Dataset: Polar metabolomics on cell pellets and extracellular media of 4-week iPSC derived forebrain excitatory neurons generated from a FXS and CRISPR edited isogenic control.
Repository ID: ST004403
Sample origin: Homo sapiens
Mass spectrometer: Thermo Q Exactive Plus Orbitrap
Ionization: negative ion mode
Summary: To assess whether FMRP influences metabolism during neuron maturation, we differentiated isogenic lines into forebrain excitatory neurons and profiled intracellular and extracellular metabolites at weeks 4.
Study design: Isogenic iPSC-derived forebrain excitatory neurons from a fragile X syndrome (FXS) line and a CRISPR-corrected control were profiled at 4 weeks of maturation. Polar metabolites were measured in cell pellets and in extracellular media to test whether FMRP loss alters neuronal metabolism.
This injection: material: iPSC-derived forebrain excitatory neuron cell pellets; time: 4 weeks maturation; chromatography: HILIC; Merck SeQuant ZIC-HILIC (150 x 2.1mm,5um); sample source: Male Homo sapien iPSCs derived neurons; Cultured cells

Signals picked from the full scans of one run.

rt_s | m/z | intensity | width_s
463 | 309.094 | 1.9e5 | 17
463 | 244.099 | 1.7e5 | 7
463 | 306.101 | 1.5e5 | 13
463 | 145.013 | 1.4e5 | 36
463 | 329.139 | 1.2e5 | 10
463 | 102.018 | 8.9e4 | 27
463 | 124.987 | 8.4e4 | 16
463 | 96.044 | 8.3e4 | 53
465 | 375.154 | 6.9e5 | 8
465 | 118.053 | 4.6e5 | 11
465 | 255.100 | 1.4e5 | 17
465 | 239.105 | 1.2e5 | 21
465 | 215.093 | 1.1e5 | 31
465 | 148.062 | 1.0e5 | 29
465 | 118.036 | 9.3e4 | 13
465 | 155.045 | 9.2e4 | 19
465 | 424.154 | 8.0e4 | 7
466 | 110.035 | 6.6e5 | 31
466 | 108.019 | 6.5e5 | 10
466 | 173.046 | 4.0e5 | 29
466 | 190.073 | 3.3e5 | 27
466 | 96.976 | 3.0e5 | 81
466 | 134.071 | 3.0e5 | 29
466 | 214.073 | 2.9e5 | 29
466 | 174.066 | 2.8e5 | 17
466 | 94.003 | 2.8e5 | 7
466 | 161.082 | 2.6e5 | 29
466 | 213.089 | 2.4e5 | 29
466 | 138.030 | 2.3e5 | 29
466 | 160.062 | 2.2e5 | 10
466 | 108.038 | 2.1e5 | 34
466 | 174.078 | 2.0e5 | 27
466 | 205.072 | 2.0e5 | 33
466 | 135.030 | 2.0e5 | 6
466 | 169.051 | 1.8e5 | 26
466 | 137.046 | 1.8e5 | 9
466 | 156.056 | 1.7e5 | 29
466 | 200.057 | 1.7e5 | 26
466 | 117.020 | 1.6e5 | 14
466 | 159.030 | 1.6e5 | 19
466 | 158.071 | 1.5e5 | 29
466 | 162.078 | 1.5e5 | 29
466 | 211.073 | 1.5e5 | 24
466 | 147.055 | 1.5e5 | 26
466 | 185.046 | 1.5e5 | 17
466 | 143.035 | 1.5e5 | 9
466 | 199.073 | 1.4e5 | 27
466 | 118.004 | 1.4e5 | 17
466 | 176.046 | 1.4e5 | 20
466 | 92.032 | 1.4e5 | 17
466 | 203.057 | 1.3e5 | 29
466 | 188.093 | 1.2e5 | 27
466 | 153.030 | 1.2e5 | 14
466 | 230.067 | 1.2e5 | 19
466 | 167.057 | 1.1e5 | 16
466 | 170.046 | 1.1e5 | 14
466 | 149.054 | 1.0e5 | 27
466 | 162.030 | 1.0e5 | 27
466 | 187.073 | 1.0e5 | 17
466 | 122.071 | 9.9e4 | 30
466 | 197.082 | 9.1e4 | 16
466 | 201.089 | 8.9e4 | 23
466 | 357.142 | 8.5e4 | 13
466 | 123.030 | 8.4e4 | 7
466 | 72.992 | 8.1e4 | 11
466 | 258.100 | 9.1e4 | 14
468 | 213.078 | 1.2e5 | 24
468 | 218.104 | 1.0e5 | 13
469 | 78.958 | 4.2e5 | 7
471 | 226.048 | 4.2e5 | 13
472 | 242.080 | 4.4e5 | 13
472 | 302.101 | 3.0e5 | 11
472 | 152.043 | 2.4e5 | 13
472 | 152.995 | 2.2e5 | 16
472 | 644.269 | 1.4e5 | 12
472 | 181.026 | 1.3e5 | 13
472 | 125.000 | 1.2e5 | 13
472 | 428.109 | 1.2e5 | 11
472 | 230.020 | 1.1e5 | 10
472 | 540.218 | 1.1e5 | 11
472 | 472.179 | 9.5e4 | 15
473 | 257.099 | 1.9e5 | 12
473 | 310.115 | 1.2e5 | 10
473 | 218.068 | 1.0e5 | 19
473 | 304.079 | 7.9e4 | 10
475 | 176.056 | 3.7e5 | 20
475 | 158.045 | 2.9e5 | 26
475 | 210.078 | 2.6e5 | 27
475 | 307.114 | 2.3e5 | 7
475 | 169.097 | 1.9e5 | 43
475 | 92.046 | 1.3e5 | 10
475 | 182.046 | 1.3e5 | 17
475 | 115.029 | 1.1e5 | 30
475 | 207.088 | 9.8e4 | 7
475 | 310.126 | 9.1e4 | 10
475 | 172.070 | 8.9e4 | 7
475 | 324.058 | 1.1e5 | 10
476 | 138.066 | 4.4e5 | 29
476 | 133.040 | 3.6e5 | 29
476 | 225.089 | 2.6e5 | 20
476 | 191.056 | 2.4e5 | 37
476 | 228.089 | 2.3e5 | 16
476 | 196.062 | 2.3e5 | 29
476 | 178.061 | 2.2e5 | 20
476 | 142.040 | 2.0e5 | 17
476 | 135.019 | 1.9e5 | 10
476 | 135.067 | 1.9e5 | 29
476 | 93.045 | 1.9e5 | 27
476 | 155.035 | 1.9e5 | 16
476 | 146.054 | 1.7e5 | 17
476 | 226.073 | 1.7e5 | 6
476 | 158.035 | 1.7e5 | 29
476 | 230.105 | 1.6e5 | 9
476 | 229.084 | 1.6e5 | 6
476 | 176.082 | 1.5e5 | 27
476 | 192.988 | 1.4e5 | 13
476 | 126.030 | 1.4e5 | 53
476 | 172.051 | 1.4e5 | 26
476 | 180.077 | 1.4e5 | 36
476 | 76.003 | 1.3e5 | 16
476 | 244.084 | 1.3e5 | 4
476 | 217.073 | 1.2e5 | 29
476 | 224.094 | 1.2e5 | 6
476 | 94.040 | 1.2e5 | 7
476 | 149.035 | 1.2e5 | 19
476 | 253.085 | 1.1e5 | 3
476 | 257.116 | 1.1e5 | 3
476 | 115.014 | 1.0e5 | 7
476 | 144.019 | 9.5e4 | 10
476 | 79.029 | 9.2e4 | 9
476 | 220.084 | 9.2e4 | 7
476 | 76.987 | 8.9e4 | 14
476 | 125.071 | 8.8e4 | 31
476 | 286.102 | 8.5e4 | 6
476 | 192.077 | 8.5e4 | 6
476 | 126.019 | 8.4e4 | 33
478 | 325.126 | 2.6e5 | 7
478 | 322.114 | 1.5e5 | 19
479 | 346.056 | 4.3e5 | 16
479 | 402.165 | 3.7e5 | 8
479 | 160.081 | 1.9e5 | 24
479 | 261.064 | 1.5e5 | 7
479 | 277.059 | 1.4e5 | 7
479 | 319.079 | 4.0e5 | 11
479 | 337.089 | 2.2e5 | 10
479 | 365.115 | 1.2e5 | 7
480 | 87.007 | 5.3e5 | 84
480 | 319.027 | 3.1e5 | 14
480 | 174.016 | 3.0e5 | 13
480 | 381.111 | 2.9e5 | 7
480 | 231.098 | 2.9e5 | 16
480 | 145.066 | 1.7e5 | 16
480 | 282.029 | 1.4e5 | 12
480 | 327.141 | 1.0e5 | 13
482 | 165.018 | 6.8e5 | 16
482 | 121.028 | 6.3e5 | 44
482 | 87.044 | 5.6e5 | 20
482 | 115.003 | 3.0e5 | 14
482 | 146.058 | 2.4e5 | 16
482 | 124.001 | 8.9e4 | 7
483 | 155.065 | 4.1e5 | 29
483 | 255.009 | 1.5e5 | 10
483 | 300.040 | 1.4e5 | 9
483 | 314.117 | 9.5e4 | 17
483 | 281.978 | 8.8e4 | 13
483 | 297.973 | 8.3e4 | 7
483 | 276.064 | 4.8e5 | 14
485 | 292.059 | 6.4e5 | 10
485 | 271.004 | 4.2e5 | 7
485 | 79.956 | 2.4e5 | 11
485 | 101.071 | 1.7e5 | 16
485 | 253.057 | 1.2e5 | 13
485 | 257.078 | 1.2e5 | 19
485 | 239.014 | 8.8e4 | 10
485 | 118.004 | 8.8e4 | 9
486 | 80.964 | 6.4e5 | 73
486 | 114.018 | 4.3e5 | 14
486 | 152.046 | 2.3e5 | 29
486 | 110.071 | 1.1e5 | 34
486 | 79.029 | 1.0e5 | 10
486 | 107.037 | 1.0e5 | 10
486 | 187.073 | 8.5e4 | 9
487 | 167.043 | 4.2e5 | 20
489 | 541.058 | 1.7e5 | 16
489 | 291.131 | 1.1e5 | 13
489 | 135.029 | 9.0e4 | 10
490 | 132.049 | 1.6e5 | 19
490 | 158.126 | 8.8e4 | 24
492 | 299.097 | 3.1e5 | 13
493 | 387.115 | 1.2e5 | 11
493 | 143.034 | 1.1e5 | 20
493 | 509.161 | 1.4e5 | 10
495 | 503.162 | 4.5e5 | 9
495 | 460.168 | 1.5e5 | 10
495 | 285.082 | 8.3e4 | 10
496 | 114.018 | 4.9e5 | 11
496 | 683.226 | 2.4e5 | 9
496 | 158.035 | 1.1e5 | 6
496 | 251.105 | 8.5e4 | 4
496 | 533.137 | 2.4e5 | 13
